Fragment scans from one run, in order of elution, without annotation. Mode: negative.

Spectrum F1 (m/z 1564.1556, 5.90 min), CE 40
mz:744.5562 ab:100 | mz:281.2487 ab:96 | mz:745.5599 ab:91 | mz:255.2329 ab:45 | mz:282.2520 ab:28 | mz:256.2358 ab:10 | mz:253.2172 ab:8 | mz:805.5764 ab:6 | mz:804.5743 ab:5 | mz:168.0419 ab:4 | mz:283.2631 ab:3 | mz:224.0697 ab:3 | mz:215.1964 ab:2 | mz:301.7702 ab:2 | mz:746.5554 ab:2 | mz:301.8101 ab:1 | mz:254.2222 ab:1 | mz:480.3056 ab:1 | mz:186.3853 ab:1 | mz:737.0443 ab:1 | mz:685.3207 ab:1

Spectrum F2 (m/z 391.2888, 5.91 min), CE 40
mz:59.0125 ab:100 | mz:301.7967 ab:22 | mz:166.9569 ab:5 | mz:50.9135 ab:4

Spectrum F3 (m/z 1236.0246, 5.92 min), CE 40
mz:279.2331 ab:100 | mz:698.5143 ab:89 | mz:253.2173 ab:20 | mz:301.8052 ab:11 | mz:436.2864 ab:6 | mz:301.7630 ab:6 | mz:140.0114 ab:4 | mz:239.2378 ab:3 | mz:127.1688 ab:3 | mz:958.4982 ab:3 | mz:1097.7003 ab:3 | mz:440.1207 ab:3 | mz:196.0390 ab:3 | mz:973.2563 ab:3 | mz:462.3009 ab:3 | mz:185.2287 ab:3 | mz:279.2062 ab:2

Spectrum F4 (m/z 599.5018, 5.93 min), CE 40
mz:61.9872 ab:100 | mz:539.5181 ab:8 | mz:301.8073 ab:7 | mz:59.0126 ab:4 | mz:207.8785 ab:3 | mz:183.8589 ab:3 | mz:280.2025 ab:3 | mz:111.9966 ab:3

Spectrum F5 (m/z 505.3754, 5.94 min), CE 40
mz:59.0126 ab:100 | mz:445.3552 ab:8 | mz:301.8028 ab:5 | mz:50.0400 ab:4 | mz:86.0155 ab:4 | mz:57.9648 ab:4

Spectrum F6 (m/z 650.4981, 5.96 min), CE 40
mz:68.9946 ab:100 | mz:112.9845 ab:99 | mz:301.7881 ab:17 | mz:359.2224 ab:6 | mz:270.9217 ab:6 | mz:59.0129 ab:5 | mz:110.9973 ab:5

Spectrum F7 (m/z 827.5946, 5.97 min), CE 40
mz:281.2484 ab:100 | mz:770.5717 ab:33 | mz:78.9580 ab:12 | mz:301.8063 ab:11 | mz:696.1237 ab:4 | mz:111.1437 ab:4 | mz:241.0076 ab:4 | mz:342.2462 ab:4 | mz:59.0129 ab:3 | mz:151.0923 ab:3

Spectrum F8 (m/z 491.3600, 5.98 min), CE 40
mz:301.8114 ab:100 | mz:301.7690 ab:71 | mz:60.0864 ab:36 | mz:322.1966 ab:34 | mz:432.6917 ab:33 | mz:205.0836 ab:33 | mz:85.9437 ab:31

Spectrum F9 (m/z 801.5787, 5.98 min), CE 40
mz:301.8073 ab:100 | mz:78.9580 ab:45 | mz:744.5533 ab:43 | mz:301.7642 ab:42 | mz:255.2317 ab:36 | mz:281.2501 ab:34 | mz:253.2180 ab:28 | mz:355.2638 ab:21 | mz:767.6296 ab:20 | mz:259.1771 ab:19 | mz:404.2402 ab:19 | mz:247.1460 ab:18 | mz:71.8825 ab:17

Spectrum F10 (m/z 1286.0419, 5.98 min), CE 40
mz:748.5290 ab:100 | mz:329.2488 ab:38 | mz:301.2167 ab:10 | mz:436.2843 ab:7 | mz:301.7925 ab:6 | mz:285.2597 ab:5 | mz:196.0370 ab:5 | mz:239.7253 ab:4 | mz:734.4933 ab:3 | mz:140.0106 ab:3 | mz:521.2731 ab:3 | mz:164.0415 ab:3 | mz:90.0638 ab:3

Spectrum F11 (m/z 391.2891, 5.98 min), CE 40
mz:59.0126 ab:100 | mz:301.8038 ab:8 | mz:374.0735 ab:4 | mz:148.1844 ab:3 | mz:100.0990 ab:3 | mz:65.9982 ab:3

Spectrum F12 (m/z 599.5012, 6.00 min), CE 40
mz:61.9871 ab:100 | mz:539.5159 ab:5 | mz:59.0125 ab:5 | mz:301.7902 ab:4 | mz:205.2263 ab:2

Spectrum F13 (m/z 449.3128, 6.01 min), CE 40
mz:301.7824 ab:100 | mz:365.6984 ab:73 | mz:216.8266 ab:69 | mz:259.0590 ab:66

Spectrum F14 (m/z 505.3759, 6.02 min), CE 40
mz:59.0126 ab:100 | mz:301.8010 ab:9 | mz:445.3563 ab:5 | mz:75.1061 ab:2 | mz:297.9519 ab:2 | mz:355.1404 ab:2 | mz:461.8533 ab:2 | mz:185.1863 ab:2

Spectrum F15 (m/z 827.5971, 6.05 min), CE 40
mz:281.2495 ab:100 | mz:305.2468 ab:99 | mz:753.5680 ab:74 | mz:306.2522 ab:67 | mz:770.5726 ab:61 | mz:59.0127 ab:55 | mz:78.9578 ab:54 | mz:279.2316 ab:38 | mz:301.7786 ab:26 | mz:774.0625 ab:25 | mz:141.8312 ab:22 | mz:380.7072 ab:22 | mz:280.8991 ab:22 | mz:92.9223 ab:21

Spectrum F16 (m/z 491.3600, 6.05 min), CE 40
mz:301.7863 ab:100 | mz:267.7482 ab:37 | mz:200.2354 ab:37 | mz:297.2890 ab:35 | mz:172.2213 ab:34 | mz:213.0182 ab:33 | mz:85.0005 ab:32 | mz:331.2723 ab:32

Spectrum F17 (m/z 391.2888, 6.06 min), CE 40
mz:59.0125 ab:100 | mz:301.8104 ab:11 | mz:301.7679 ab:6 | mz:254.8468 ab:4

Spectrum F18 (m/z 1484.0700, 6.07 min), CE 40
mz:766.5402 ab:100 | mz:716.5245 ab:58 | mz:303.2329 ab:58 | mz:281.2489 ab:54 | mz:283.2642 ab:52 | mz:253.2169 ab:23 | mz:255.2331 ab:21 | mz:480.3104 ab:9 | mz:140.0110 ab:7 | mz:301.8126 ab:5 | mz:196.0384 ab:4 | mz:301.7730 ab:4 | mz:259.2438 ab:3 | mz:305.2510 ab:2 | mz:820.4844 ab:2 | mz:766.3804 ab:2 | mz:330.3741 ab:2 | mz:356.9128 ab:2 | mz:157.0926 ab:2

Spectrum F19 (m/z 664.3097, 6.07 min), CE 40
mz:339.3268 ab:100 | mz:664.3087 ab:42 | mz:301.7884 ab:5 | mz:603.8152 ab:2 | mz:318.0331 ab:2 | mz:392.1733 ab:2 | mz:187.0810 ab:2 | mz:369.8787 ab:2

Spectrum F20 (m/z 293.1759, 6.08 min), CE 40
mz:221.1541 ab:100 | mz:236.1047 ab:79 | mz:220.1460 ab:58 | mz:193.1590 ab:58 | mz:293.1765 ab:51 | mz:192.1151 ab:31 | mz:136.0887 ab:27 | mz:249.1862 ab:16 | mz:96.9592 ab:13 | mz:205.1234 ab:8 | mz:71.0126 ab:6 | mz:72.9697 ab:5 | mz:114.0620 ab:4

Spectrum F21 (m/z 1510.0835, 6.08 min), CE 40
mz:281.2488 ab:100 | mz:766.5405 ab:87 | mz:742.5407 ab:67 | mz:303.2330 ab:49 | mz:283.2642 ab:36 | mz:724.5303 ab:6 | mz:196.0375 ab:6 | mz:140.0107 ab:5 | mz:253.2171 ab:3 | mz:480.3126 ab:3 | mz:305.2490 ab:3 | mz:716.5174 ab:3 | mz:259.2426 ab:3 | mz:478.2946 ab:3 | mz:121.9999 ab:2 | mz:285.2272 ab:2 | mz:211.6806 ab:2 | mz:183.7388 ab:2

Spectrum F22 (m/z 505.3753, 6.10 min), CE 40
mz:59.0125 ab:100 | mz:301.7696 ab:10 | mz:301.8137 ab:9 | mz:445.3531 ab:7 | mz:331.2693 ab:3 | mz:335.3688 ab:2 | mz:59.0713 ab:2 | mz:485.1719 ab:2

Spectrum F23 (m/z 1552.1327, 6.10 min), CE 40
mz:766.5411 ab:100 | mz:767.5443 ab:93 | mz:303.2330 ab:70 | mz:283.2641 ab:59 | mz:304.2371 ab:23 | mz:284.2676 ab:17 | mz:140.0108 ab:9 | mz:301.7809 ab:8 | mz:480.3099 ab:6 | mz:259.2423 ab:5 | mz:196.0370 ab:4 | mz:1222.5540 ab:4 | mz:112.8610 ab:4 | mz:378.2495 ab:4 | mz:353.2459 ab:4

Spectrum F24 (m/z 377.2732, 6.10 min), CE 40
mz:301.8002 ab:100 | mz:77.4314 ab:71 | mz:70.4165 ab:67 | mz:249.8956 ab:65

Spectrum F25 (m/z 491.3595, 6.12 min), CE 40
mz:301.7766 ab:100 | mz:113.5252 ab:46 | mz:265.4124 ab:43 | mz:54.5899 ab:42 | mz:69.6185 ab:41 | mz:117.4678 ab:40 | mz:65.8476 ab:37 | mz:75.1498 ab:37

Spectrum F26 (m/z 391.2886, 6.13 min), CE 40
mz:59.0125 ab:100 | mz:301.7895 ab:12 | mz:235.0621 ab:3 | mz:139.8766 ab:3

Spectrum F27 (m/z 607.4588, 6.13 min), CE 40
mz:529.4626 ab:100 | mz:301.7862 ab:81 | mz:116.9489 ab:63 | mz:367.1520 ab:57 | mz:533.7286 ab:54

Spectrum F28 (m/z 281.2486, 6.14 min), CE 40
mz:281.2485 ab:100 | mz:70.3144 ab:1

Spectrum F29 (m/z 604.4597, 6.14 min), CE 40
mz:301.7961 ab:100 | mz:509.7504 ab:67 | mz:287.8588 ab:60 | mz:73.9001 ab:58

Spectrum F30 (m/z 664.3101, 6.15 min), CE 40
mz:339.3265 ab:100 | mz:664.3092 ab:41 | mz:301.7757 ab:4 | mz:336.2878 ab:1 | mz:370.8115 ab:1 | mz:153.9924 ab:1

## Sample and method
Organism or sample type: Homo sapiens
MS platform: Thermo Q Exactive HF hybrid Orbitrap
Preparation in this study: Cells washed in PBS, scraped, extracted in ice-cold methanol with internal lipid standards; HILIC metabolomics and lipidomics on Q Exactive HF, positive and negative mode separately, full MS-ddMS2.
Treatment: mock infection (DMEM only)
Material: A549 cells
Strain: A549
Time: 4 days
Data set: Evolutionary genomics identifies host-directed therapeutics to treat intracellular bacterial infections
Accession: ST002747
